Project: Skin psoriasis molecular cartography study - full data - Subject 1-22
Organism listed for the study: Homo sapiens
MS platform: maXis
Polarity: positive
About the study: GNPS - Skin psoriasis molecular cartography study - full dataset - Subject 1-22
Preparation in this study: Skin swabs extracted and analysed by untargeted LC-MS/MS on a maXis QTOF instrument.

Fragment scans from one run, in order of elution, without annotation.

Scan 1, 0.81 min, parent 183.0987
mz_values = [119.0512,123.0431,136.0748,137.0751,148.0480,159.9692,165.0119,165.0559,177.9810,183.0996]
intensity_values = [5,6,21,3,3,3,4,19,3,100]

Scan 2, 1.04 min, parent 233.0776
mz_values = [111.0753,157.0322,170.0261,179.0700,198.1173,199.0979,215.0983,217.1109,218.1453,233.0789]
intensity_values = [5,5,5,6,5,7,5,14,7,100]

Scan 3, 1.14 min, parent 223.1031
mz_values = [120.0787,125.0500,127.0894,131.0869,166.0869,180.0657,187.1091,205.0387,207.0555,213.1182]
intensity_values = [100,28,28,32,88,31,28,32,34,35]

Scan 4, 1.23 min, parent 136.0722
mz_values = [90.0583,91.0775,117.0383,119.0482,136.0753]
intensity_values = [13,17,11,9,100]

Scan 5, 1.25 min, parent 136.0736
mz_values = [89.0590,100.9305,116.9688,136.0714]
intensity_values = [26,14,7,100]

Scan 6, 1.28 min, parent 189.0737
mz_values = [95.0476,118.0648,144.0833,146.0588,147.0688,153.0555,170.0580,171.0607,173.0831,189.0725]
intensity_values = [6,16,30,100,10,7,21,18,12,61]

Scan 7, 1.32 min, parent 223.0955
mz_values = [118.0892,131.0703,166.0861,177.1017,195.0586,204.0697,205.0799,206.1148,207.1168,223.0951]
intensity_values = [8,13,29,9,10,9,8,13,8,100]

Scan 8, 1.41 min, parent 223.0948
mz_values = [119.0473,145.0541,149.0946,165.0864,167.0649,167.1048,205.0884,206.9276,213.0975,223.0956]
intensity_values = [11,10,11,11,13,12,12,11,10,100]

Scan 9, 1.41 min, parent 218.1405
mz_values = [93.0874,99.0441,121.1023,139.0722,140.0427,153.0890,165.0919,173.0810,183.1004,201.1072]
intensity_values = [14,13,12,14,12,16,15,12,100,19]

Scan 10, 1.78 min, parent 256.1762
mz_values = [89.0597,133.0845,155.0733,158.0511,163.0713,183.0983,223.1020,235.0852,239.1476,239.1914]
intensity_values = [13,12,8,9,9,13,9,7,100,8]

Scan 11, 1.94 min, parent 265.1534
mz_values = [100.0705,106.0461,117.0901,120.0778,121.0347,131.0668,155.0872,166.0632,166.0862,247.1176]
intensity_values = [37,45,57,100,39,38,45,41,43,38]

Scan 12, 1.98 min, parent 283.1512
mz_values = [91.0526,127.0770,159.0769,167.1028,176.0496,188.0708,219.0684,253.0757,265.1465,283.1521]
intensity_values = [9,7,7,6,7,9,9,7,12,100]

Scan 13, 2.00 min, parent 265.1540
mz_values = [119.0475,120.0795,122.1120,139.0322,163.1089,170.9793,205.0834,229.1398,233.0882,265.1512]
intensity_values = [12,50,10,13,12,11,33,15,12,100]

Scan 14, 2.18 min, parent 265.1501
mz_values = [114.1279,115.0752,120.0819,146.0817,173.1164,175.0800,187.0837,219.1408,249.1680,249.2383]
intensity_values = [77,70,49,100,42,38,48,40,95,36]

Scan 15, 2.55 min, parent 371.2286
mz_values = [109.0645,133.0866,159.1184,161.1333,181.0847,207.0989,215.1420,251.1752,369.1887,369.2262]
intensity_values = [63,62,67,66,63,83,58,68,100,77]

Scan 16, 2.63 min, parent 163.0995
mz_values = [103.0717,105.0328,115.0487,130.0533,131.0495,137.1167,142.0767,158.0627,160.0762,163.0995]
intensity_values = [13,20,12,12,42,10,11,16,35,100]

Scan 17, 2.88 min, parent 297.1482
mz_values = [95.0468,149.0999,211.0749,225.0895,237.0854,239.0912,241.0856,279.1390,280.1398,295.1543]
intensity_values = [19,17,100,52,27,23,23,83,34,54]

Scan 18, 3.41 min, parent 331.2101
mz_values = [105.0331,149.0589,177.0925,195.1028,261.1824,295.1482,295.1911,297.2040,329.1940,331.2093]
intensity_values = [2,21,1,1,2,2,3,4,4,100]

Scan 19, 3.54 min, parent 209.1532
mz_values = [105.0295,121.0665,133.0984,149.0590,151.1135,153.0934,175.0744,191.1077,191.1450,209.1493]
intensity_values = [23,20,17,100,11,18,11,18,29,56]

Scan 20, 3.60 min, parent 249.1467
mz_values = [93.0729,115.0699,130.0924,167.1109,173.1059,185.1201,191.1100,225.1429,231.1771,249.1454]
intensity_values = [5,6,4,8,7,6,5,4,5,100]

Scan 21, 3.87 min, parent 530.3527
mz_values = [103.0742,129.0905,133.0960,147.1052,173.1178,174.1215,179.0659,251.1256,457.2531,530.3547]
intensity_values = [13,7,3,3,3,3,3,3,3,100]

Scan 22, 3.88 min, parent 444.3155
mz_values = [103.0753,131.1057,275.1277,373.2445,391.2173,393.2606,427.2828,428.3013,442.3035,444.3163]
intensity_values = [19,11,12,12,13,12,13,12,12,100]

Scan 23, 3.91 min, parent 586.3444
mz_values = [137.0597,193.0844,217.1162,261.1284,359.1331,569.3149,583.3468,584.3044,584.3842,586.3424]
intensity_values = [18,21,21,24,20,21,21,27,34,100]

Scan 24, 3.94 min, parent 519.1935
mz_values = [115.0747,127.0372,222.0995,499.3247,501.2901,503.2311,517.2360,517.2693,517.3304,519.1946]
intensity_values = [4,4,4,4,5,4,4,8,4,100]

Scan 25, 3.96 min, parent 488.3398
mz_values = [103.0755,111.0782,129.0904,131.1065,185.0780,215.1302,227.1250,435.2369,453.2940,488.3394]
intensity_values = [18,12,11,14,11,11,13,13,17,100]

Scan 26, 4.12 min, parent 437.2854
mz_values = [125.0929,173.1181,275.1475,279.1529,417.2505,419.2418,419.2739,435.2333,435.2693,437.2862]
intensity_values = [2,3,2,2,5,2,5,16,20,100]

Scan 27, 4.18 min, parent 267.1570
mz_values = [137.1243,165.1226,222.1725,249.1009,249.1423,249.1826,250.1982,251.1698,251.1933,267.1552]
intensity_values = [7,8,11,8,12,8,9,7,11,100]

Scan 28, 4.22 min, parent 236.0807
mz_values = [111.0430,145.0164,155.0701,163.0263,181.0383,181.0606,203.0180,214.0862,221.0328,236.0809]
intensity_values = [4,9,38,5,10,11,6,6,8,100]

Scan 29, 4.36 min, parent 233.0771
mz_values = [139.0701,151.1446,155.0668,173.0813,199.0956,199.1308,215.1334,217.1073,220.1085,233.0767]
intensity_values = [6,7,11,32,7,7,6,100,6,49]

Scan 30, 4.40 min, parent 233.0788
mz_values = [95.0912,111.0431,155.0702,173.0821,197.1170,214.1120,217.1057,217.1463,218.1098,233.0761]
intensity_values = [11,21,15,18,10,10,100,12,16,97]

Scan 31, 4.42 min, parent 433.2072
mz_values = [155.0699,173.0822,217.1048,245.1399,351.2176,397.2183,417.2262,417.2578,431.2411,433.2131]
intensity_values = [24,8,11,13,9,9,9,9,25,100]

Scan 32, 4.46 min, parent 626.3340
mz_values = [155.0677,173.0820,209.0816,217.1085,389.1718,433.2149,609.3068,610.3165,624.3264,626.3356]
intensity_values = [16,9,33,31,13,12,26,10,12,100]

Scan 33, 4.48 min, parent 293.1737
mz_values = [95.0865,175.0394,181.0782,195.0980,232.1365,273.1443,275.1976,277.1307,277.1843,291.1959]
intensity_values = [77,73,56,70,72,69,100,64,100,58]

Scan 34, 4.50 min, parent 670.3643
mz_values = [155.0714,173.0789,217.1066,261.1336,389.1823,433.2142,477.2368,521.2571,653.3332,670.3634]
intensity_values = [13,12,19,15,19,11,18,9,24,100]

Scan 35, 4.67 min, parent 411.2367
mz_values = [95.0854,209.1539,275.2041,293.2127,357.2222,359.2161,377.2513,393.2738,409.2586,411.2343]
intensity_values = [10,11,10,13,12,10,16,11,20,100]

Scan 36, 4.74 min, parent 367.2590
mz_values = [99.0796,155.1039,157.1224,175.1321,349.1965,349.2571,365.1323,365.1882,365.2319,367.2554]
intensity_values = [30,13,27,14,13,41,35,15,26,100]

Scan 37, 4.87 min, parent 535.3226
mz_values = [184.0728,193.1226,227.1280,251.1193,271.1689,419.2429,477.2779,533.3039,533.3783,535.3227]
intensity_values = [22,10,13,10,10,28,11,67,10,100]

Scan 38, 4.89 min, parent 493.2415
mz_values = [125.0945,189.1145,245.1374,249.1088,305.1357,456.2770,473.2883,491.2581,491.2935,493.2404]
intensity_values = [4,3,6,15,6,3,5,9,8,100]

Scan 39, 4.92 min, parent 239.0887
mz_values = [95.0847,161.1346,163.0750,163.1029,194.1267,203.1419,209.0529,221.1073,221.1547,239.0897]
intensity_values = [5,8,33,4,5,7,4,5,8,100]

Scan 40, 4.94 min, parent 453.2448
mz_values = [165.0910,189.1120,233.1785,239.0912,351.2125,433.2631,435.2736,451.2719,451.2988,453.2441]
intensity_values = [3,3,3,5,5,4,4,17,17,100]

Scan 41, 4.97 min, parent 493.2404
mz_values = [127.1134,249.1083,249.1434,305.1784,335.1808,477.3170,490.2752,491.2521,491.2982,493.2393]
intensity_values = [4,5,4,3,3,5,3,6,20,100]

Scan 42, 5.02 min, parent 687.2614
mz_values = [193.1195,245.1389,280.2627,316.2878,344.1299,491.2003,651.3450,653.3484,685.3344,687.2594]
intensity_values = [2,3,3,12,3,4,3,3,20,100]

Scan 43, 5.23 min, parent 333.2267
mz_values = [135.0795,149.0593,150.0637,197.1148,215.1254,216.1280,224.0880,259.1542,295.2783,331.2076]
intensity_values = [5,100,15,4,23,5,4,24,6,30]

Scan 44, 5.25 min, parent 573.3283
mz_values = [143.1062,227.1285,245.1335,337.1022,369.2195,385.2176,413.2217,555.3240,570.3722,571.3388]
intensity_values = [50,100,71,51,47,82,60,99,88,83]

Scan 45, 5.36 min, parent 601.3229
mz_values = [189.1128,227.1282,409.2231,413.2183,415.2321,583.3129,584.3127,598.3284,599.3337,601.3218]
intensity_values = [13,30,9,27,12,23,8,100,33,12]

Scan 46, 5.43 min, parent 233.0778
mz_values = [85.0285,111.0040,125.1291,155.0721,173.0788,199.0984,209.1212,217.1076,220.0946,233.0781]
intensity_values = [7,10,9,15,8,9,9,84,10,100]

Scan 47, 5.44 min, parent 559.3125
mz_values = [125.0947,143.1081,227.1287,353.1959,371.2120,387.2377,401.2265,541.2980,557.2999,557.3447]
intensity_values = [43,49,100,47,48,53,55,70,66,43]

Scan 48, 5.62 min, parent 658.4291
mz_values = [227.1290,308.2950,326.3063,337.1054,344.3155,345.3182,397.2268,415.2294,469.2436,639.3353]
intensity_values = [21,41,15,11,100,19,11,14,20,11]

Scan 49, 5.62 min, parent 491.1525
mz_values = [105.0320,149.0594,160.9916,333.1690,334.0961,335.0952,389.0870,475.1049,476.1160,489.2867]
intensity_values = [19,20,5,5,100,8,5,10,5,8]

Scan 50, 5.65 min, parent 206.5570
mz_values = [105.0326,115.0739,117.0902,119.0969,136.9695,156.0407,160.9912,173.0913,178.9976,197.0086]
intensity_values = [100,10,11,7,6,10,29,9,10,21]

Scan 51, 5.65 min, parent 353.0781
mz_values = [123.0800,127.0750,199.2512,333.2488,337.1959,337.2450,351.1856,351.2168,351.3314,353.0761]
intensity_values = [17,12,14,11,14,14,17,23,17,100]

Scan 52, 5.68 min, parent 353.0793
mz_values = [87.0455,92.0569,93.0701,207.0967,295.2213,333.2101,351.1487,351.2148,351.3132,353.0775]
intensity_values = [21,19,18,18,24,20,28,100,19,89]

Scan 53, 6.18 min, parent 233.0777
mz_values = [149.9495,157.0836,173.0792,181.1161,197.1201,199.1146,215.0719,217.1063,217.1449,233.0778]
intensity_values = [7,6,12,8,7,7,8,82,19,100]

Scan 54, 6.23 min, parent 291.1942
mz_values = [101.0606,149.0255,159.1008,221.1129,225.0497,230.1113,230.2027,271.1663,289.1706,291.1923]
intensity_values = [16,25,9,10,9,8,8,8,11,100]

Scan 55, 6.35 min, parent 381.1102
mz_values = [101.0585,115.0809,153.1436,177.1658,194.0792,223.1759,265.1333,308.2180,379.1805,381.1100]
intensity_values = [13,13,15,13,17,13,15,15,17,100]

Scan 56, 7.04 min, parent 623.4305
mz_values = [203.1782,267.1765,417.3110,435.3253,605.4180,606.4274,620.3494,620.4445,621.4457,623.4309]
intensity_values = [7,5,13,11,19,12,5,100,45,85]

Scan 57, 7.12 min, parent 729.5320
mz_values = [133.0846,177.1128,227.1308,255.2324,256.2345,633.4473,663.4641,713.5024,727.4598,729.5327]
intensity_values = [30,15,6,100,8,10,8,9,7,44]

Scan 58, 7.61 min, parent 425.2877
mz_values = [423.3097,425.2873]
intensity_values = [1,100]

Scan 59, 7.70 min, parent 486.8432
mz_values = [81.0322,89.0602,133.0835,157.1228,177.1145,213.1142,221.1417,389.2483,469.3473,471.3245]
intensity_values = [49,50,40,100,50,40,38,46,50,34]

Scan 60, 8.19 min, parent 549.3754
mz_values = [99.0847,161.1004,211.0890,235.0926,236.0925,267.1196,546.3503,546.3874,547.3585,549.3754]
intensity_values = [2,2,3,4,2,2,3,3,21,100]
